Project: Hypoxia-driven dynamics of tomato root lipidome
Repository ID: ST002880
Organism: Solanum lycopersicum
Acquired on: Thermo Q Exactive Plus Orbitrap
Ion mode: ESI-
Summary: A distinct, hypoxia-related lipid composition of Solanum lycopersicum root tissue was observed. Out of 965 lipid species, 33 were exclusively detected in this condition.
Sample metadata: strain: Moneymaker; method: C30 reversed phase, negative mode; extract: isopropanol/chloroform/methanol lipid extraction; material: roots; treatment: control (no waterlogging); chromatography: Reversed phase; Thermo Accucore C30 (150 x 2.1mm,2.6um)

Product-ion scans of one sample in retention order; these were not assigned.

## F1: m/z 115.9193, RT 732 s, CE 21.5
|| ProductMz || Intensity ||
|| 64.9537 || 0.6 ||
|| 70.8862 || 2.3 ||
|| 70.8906 || 1.3 ||
|| 73.0277 || 0.7 ||
|| 98.0237 || 0.8 ||
|| 99.9243 || 10.3 ||
|| 102.9549 || 0.7 ||
|| 115.9193 || 100.0 ||

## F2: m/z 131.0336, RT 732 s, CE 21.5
|| ProductMz || Intensity ||
|| 85.0646 || 27.2 ||
|| 87.0437 || 100.0 ||
|| 98.0768 || 27.6 ||
|| 99.9242 || 29.5 ||
|| 113.9249 || 42.9 ||
|| 121.9362 || 32.0 ||
|| 131.0336 || 82.7 ||

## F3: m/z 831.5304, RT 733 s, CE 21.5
|| ProductMz || Intensity ||
|| 69.0157 || 47.0 ||
|| 69.0200 || 14.8 ||
|| 72.0269 || 2.6 ||
|| 106.8460 || 2.2 ||
|| 124.1473 || 2.4 ||
|| 646.7466 || 2.6 ||
|| 650.5250 || 2.3 ||
|| 713.8611 || 2.6 ||
|| 753.8142 || 2.8 ||
|| 831.5302 || 100.0 ||

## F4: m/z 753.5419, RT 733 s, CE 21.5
|| ProductMz || Intensity ||
|| 74.0582 || 7.7 ||
|| 86.0741 || 5.3 ||
|| 116.1573 || 4.9 ||
|| 124.9490 || 5.2 ||
|| 241.2167 || 17.7 ||
|| 288.2930 || 15.5 ||
|| 327.2138 || 5.6 ||
|| 372.8000 || 5.1 ||
|| 377.2101 || 38.4 ||
|| 395.2216 || 8.4 ||
|| 397.0083 || 4.7 ||
|| 424.2852 || 14.3 ||
|| 659.7751 || 5.9 ||
|| 666.5103 || 100.0 ||
|| 753.5368 || 26.1 ||

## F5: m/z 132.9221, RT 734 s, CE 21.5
|| ProductMz || Intensity ||
|| 100.9321 || 4.0 ||
|| 105.0125 || 2.3 ||
|| 115.9193 || 100.0 ||
|| 116.9192 || 6.5 ||
|| 132.9221 || 16.9 ||

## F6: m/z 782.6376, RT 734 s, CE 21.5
|| ProductMz || Intensity ||
|| 722.6166 || 100.0 ||

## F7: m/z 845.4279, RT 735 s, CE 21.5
|| ProductMz || Intensity ||
|| 93.9390 || 5.6 ||
|| 176.9945 || 2.1 ||
|| 219.1040 || 2.7 ||
|| 219.1223 || 3.8 ||
|| 236.9255 || 2.9 ||
|| 376.8902 || 2.0 ||
|| 416.8304 || 3.1 ||
|| 570.6356 || 2.2 ||
|| 674.1328 || 2.4 ||
|| 754.3875 || 3.5 ||
|| 797.3973 || 2.9 ||
|| 827.4143 || 11.9 ||
|| 845.4241 || 100.0 ||

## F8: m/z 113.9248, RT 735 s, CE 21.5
|| ProductMz || Intensity ||
|| 51.0789 || 7.9 ||
|| 68.9942 || 100.0 ||
|| 69.9976 || 77.4 ||
|| 92.9837 || 8.1 ||
|| 106.8741 || 8.6 ||
|| 113.9249 || 79.3 ||

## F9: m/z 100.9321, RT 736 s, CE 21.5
|| ProductMz || Intensity ||
|| 58.9724 || 2.9 ||
|| 100.9320 || 100.0 ||

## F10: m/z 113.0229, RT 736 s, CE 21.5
|| ProductMz || Intensity ||
|| 68.9942 || 100.0 ||

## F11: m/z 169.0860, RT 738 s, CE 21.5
|| ProductMz || Intensity ||
|| 71.0486 || 8.7 ||
|| 97.2645 || 15.0 ||
|| 102.6504 || 8.5 ||
|| 125.0958 || 100.0 ||
|| 158.6438 || 7.0 ||
|| 169.0863 || 36.3 ||

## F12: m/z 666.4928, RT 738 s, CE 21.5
|| ProductMz || Intensity ||
|| 68.9943 || 12.1 ||
|| 112.9842 || 100.0 ||
|| 148.8311 || 2.4 ||
|| 241.2185 || 2.9 ||
|| 362.1272 || 2.7 ||
|| 395.2183 || 2.9 ||
|| 637.0294 || 2.6 ||
